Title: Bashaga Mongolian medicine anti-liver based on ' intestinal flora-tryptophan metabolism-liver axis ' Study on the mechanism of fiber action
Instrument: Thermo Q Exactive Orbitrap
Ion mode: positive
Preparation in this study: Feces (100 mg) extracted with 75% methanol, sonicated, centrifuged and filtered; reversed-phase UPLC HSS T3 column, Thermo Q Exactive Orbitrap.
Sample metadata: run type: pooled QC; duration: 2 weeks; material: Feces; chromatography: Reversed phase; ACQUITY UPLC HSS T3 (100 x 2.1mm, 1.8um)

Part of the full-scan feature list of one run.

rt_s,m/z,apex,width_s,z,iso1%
580,322.2743,2.2e6,6,-,-
580,417.2439,1.7e6,24,2,53
580,531.3500,7.2e5,9,-,-
580,833.4798,5.0e5,26,1,56
580,445.2946,4.0e5,13,-,-
580,335.2583,3.9e5,13,-,-
580,508.3762,2.9e5,11,-,-
580,499.3405,2.3e5,15,-,-
583,110.5222,9.9e5,11,-,-
583,512.5041,9.5e5,11,1,48
583,405.3001,5.6e5,17,-,-
583,425.3789,4.6e5,26,-,-
583,627.4227,4.2e5,24,-,-
583,191.1796,3.4e5,15,-,-
583,295.2421,2.8e5,13,-,-
583,107.0860,2.2e5,13,-,-
583,533.3819,1.9e5,30,-,-
583,321.2422,1.9e5,15,-,-
583,519.4047,1.7e5,47,-,-
585,207.1747,2.2e6,9,-,-
585,457.3678,2.1e6,9,-,-
585,409.3468,2.1e6,11,-,-
585,203.1798,1.6e6,9,-,-
585,269.2478,1.5e6,9,-,-
585,189.1641,1.4e6,15,-,-
585,201.1640,1.3e6,9,-,-
585,441.3373,1.2e6,11,1,24
585,195.1747,1.2e6,9,-,-
585,149.1328,1.1e6,15,-,-
585,231.1747,1.1e6,9,-,-
585,215.1796,9.6e5,11,-,-
585,487.3250,9.3e5,15,-,-
585,177.1640,9.1e5,11,-,-
585,259.2060,9.0e5,11,-,-
585,485.3241,8.7e5,9,-,-
585,205.1590,8.4e5,9,-,-
585,133.1014,7.6e5,15,-,-
585,187.1485,7.5e5,13,-,-
585,147.1170,7.4e5,15,-,-
585,629.4392,7.3e5,19,-,-
